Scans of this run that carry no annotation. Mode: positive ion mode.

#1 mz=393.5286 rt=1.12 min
peak_mz|INTENSITY
391.1780|0.16
378.2940|0.13
377.4249|0.31
377.0864|0.17
376.2636|0.39
375.1940|0.42
371.1883|0.22
363.9873|0.13
352.0626|0.18
335.2402|0.59
313.0785|0.18
306.0023|0.18
295.2962|0.17
269.1756|0.27
268.1647|1.00
267.1627|0.60
266.2349|0.12
256.1891|0.14
252.1967|0.22
251.1632|0.20
239.1003|0.13
227.0217|0.23
223.0428|0.16
221.1889|0.13
213.0333|0.22
198.9726|0.24
195.0731|0.14
148.9594|0.25

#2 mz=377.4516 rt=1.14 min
peak_mz|INTENSITY
375.0531|0.11
360.0391|0.17
359.2598|0.17
358.0715|0.11
356.9281|0.11
349.2406|0.11
348.1837|0.11
341.2822|0.12
337.1584|0.10
332.1212|0.11
330.1158|0.20
307.1234|0.19
305.3048|0.12
295.2559|0.10
293.1675|0.43
253.2303|0.14
251.1634|1.00
238.0219|0.13
236.1200|0.10
223.1150|0.23
198.2094|0.13
197.1394|0.21
172.0906|0.16
171.0862|0.31
159.0968|0.36
156.9999|0.25
155.0894|0.15
128.9902|0.10

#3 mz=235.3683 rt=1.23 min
peak_mz|INTENSITY
219.1148|0.07
217.2173|0.22
216.8848|0.14
216.0219|0.24
213.8656|0.10
207.0139|0.34
203.1375|0.61
193.0512|0.34
191.1429|0.28
190.9423|0.31
189.0986|0.41
185.0156|0.22
179.0379|0.18
177.1620|0.08
177.0240|0.35
176.1280|0.22
175.0768|0.87
165.0851|0.12
163.1777|0.07
161.0287|0.27
159.1047|1.00
157.0652|0.55
151.0338|0.23
149.1781|0.12
147.0484|0.22
139.0896|0.08
138.8961|0.06
132.9764|0.09

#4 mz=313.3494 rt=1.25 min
peak_mz|INTENSITY
297.2372|0.21
296.2906|0.08
296.1064|0.10
295.1064|1.00
294.0524|0.08
293.0850|0.14
278.0218|0.09
271.0839|0.05
269.9592|0.11
268.1794|0.23
266.1952|0.24
253.1767|0.26
237.9280|0.06
236.0268|0.08
225.0218|0.07
219.1465|0.06
213.0217|0.06
206.1780|0.08
200.9907|0.12
200.0529|0.08
193.0835|0.07
179.1335|0.15
172.1927|0.14
159.1155|0.16
136.9158|0.13
130.1471|0.07
113.0846|0.08
110.9595|0.08

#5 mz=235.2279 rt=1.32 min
peak_mz|INTENSITY
217.0034|0.43
207.0604|0.07
205.0167|0.21
203.1460|0.28
193.1778|0.07
191.0907|0.37
189.0403|0.24
186.9587|0.05
185.1780|0.10
179.1421|0.27
177.0923|0.25
176.1156|0.08
175.8707|0.21
175.1161|0.66
173.1162|0.06
163.1469|0.18
159.1454|1.00
157.0624|0.12
147.0528|0.07
144.1147|0.06
138.9918|0.12
135.1220|0.21
132.8965|0.09
105.0528|0.05

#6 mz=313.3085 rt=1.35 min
peak_mz|INTENSITY
302.9905|0.41
298.8983|0.67
296.2791|0.92
295.1268|1.00
294.1647|0.58
274.0530|0.39
269.2719|0.55
268.2407|0.19
267.0835|0.46
259.0846|0.46
258.2608|0.34
253.2839|0.72
238.8649|0.20
237.2406|0.23
233.2720|0.31
214.0215|0.27
212.0843|0.40
199.1367|0.42
197.0216|0.20
194.0219|0.45
170.9942|0.53
161.0453|0.41
144.9282|0.21
137.0338|0.47
133.0009|0.24
123.0469|0.27
108.9771|0.28
103.1157|0.24

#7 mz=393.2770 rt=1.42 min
peak_mz|INTENSITY
391.0848|0.11
376.0233|0.13
375.2668|0.49
375.0757|0.27
374.1264|0.12
373.3692|0.21
370.7751|0.13
370.1998|0.11
335.0504|0.16
333.9915|0.11
324.2091|0.10
322.2527|0.20
321.0100|0.20
318.0530|0.12
307.1256|0.15
305.1677|0.17
270.0842|0.14
269.1304|0.19
268.1639|1.00
267.1078|0.20
251.1677|0.17
249.1305|0.13
240.0396|0.13
239.0219|0.12
213.1620|0.19
197.0397|0.10
173.0949|0.19
134.1669|0.18

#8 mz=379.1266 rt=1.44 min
peak_mz|INTENSITY
364.9207|0.29
363.1923|0.23
362.1176|0.23
359.8054|0.31
359.2222|0.40
338.1314|0.24
337.0336|0.25
334.1577|1.00
332.9926|0.37
321.3046|0.25
312.0532|0.28
309.1982|0.67
306.0910|0.23
296.2149|0.27
295.1532|0.24
270.0219|0.29
253.1621|0.66
252.0737|0.48
211.1290|0.28
197.1181|0.72
185.0002|0.29
172.1336|0.25
171.1016|0.82
159.1565|0.71
157.1409|0.79
145.1916|0.28
142.1006|0.22
135.0929|0.26

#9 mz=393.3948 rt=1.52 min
peak_mz|INTENSITY
377.2137|0.20
376.3200|0.61
375.0771|0.45
374.3395|0.17
374.1203|0.28
373.3619|0.29
353.0853|0.21
352.1336|0.35
347.9907|0.16
335.1498|0.19
334.9257|0.27
334.0849|0.60
331.7879|0.26
312.8969|0.16
297.0843|0.23
290.2094|0.15
282.1676|0.21
279.9007|0.28
269.1731|1.00
268.1181|0.99
267.1658|0.51
251.1222|0.45
249.1911|0.19
239.1156|0.21
196.1156|0.23
195.0092|0.30
149.9660|0.32
148.9479|0.16

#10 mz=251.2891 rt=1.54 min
peak_mz|INTENSITY
233.0489|1.00
232.1490|0.12
231.1248|0.21
228.7729|0.07
223.1464|0.07
222.0535|0.05
221.0092|0.20
219.0691|0.84
216.9271|0.07
214.9528|0.50
209.0393|0.48
205.0915|0.17
204.2402|0.06
191.1181|0.20
189.1360|0.14
180.9907|0.07
179.1775|0.10
175.0215|0.13
166.9904|0.18
164.8962|0.10
161.0535|0.14
154.0221|0.11
147.1154|0.09
141.0630|0.20
139.0030|0.17
137.0842|0.06
135.0205|0.16
130.9588|0.13

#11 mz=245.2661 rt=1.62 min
peak_mz|INTENSITY
243.7275|0.36
243.1156|0.57
227.1183|0.27
226.1832|0.09
226.0359|0.11
217.1675|0.19
210.9906|0.10
209.0751|0.32
202.8641|0.12
200.8958|0.09
200.1471|0.36
197.1782|0.19
189.0841|0.18
186.2394|0.09
185.1462|0.39
182.9596|0.15
173.9273|0.21
172.9563|0.30
163.0839|0.13
161.0863|0.38
160.9001|0.11
146.9592|0.23
146.0526|0.27
133.1141|0.07
120.0187|1.00
118.9873|0.29
109.0506|0.14
105.1153|0.24

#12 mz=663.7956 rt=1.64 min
peak_mz|INTENSITY
661.3661|0.07
648.5275|0.07
646.1955|0.11
645.1590|0.07
644.1516|0.07
627.1910|0.11
623.6923|0.06
616.9258|0.12
615.6951|0.07
608.2921|0.34
607.6541|0.06
607.4655|0.15
607.2874|1.00
599.3105|0.06
599.0536|0.06
574.8969|0.05
570.8345|0.06
552.2437|0.36
551.2474|0.94
522.7405|0.06
496.1810|0.12
495.1895|0.28
349.0845|0.08
336.1658|0.06
335.1213|0.14
334.1242|0.12
323.2466|0.06
298.0228|0.06

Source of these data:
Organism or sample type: Fungi
Instrument: amaZon X
Preparation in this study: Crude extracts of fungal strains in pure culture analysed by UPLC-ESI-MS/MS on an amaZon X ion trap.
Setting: root endosphere isolate
Method: UPLC-ESI-MS/MS, amaZon X
Material: crude extract of pure fungal culture
Project: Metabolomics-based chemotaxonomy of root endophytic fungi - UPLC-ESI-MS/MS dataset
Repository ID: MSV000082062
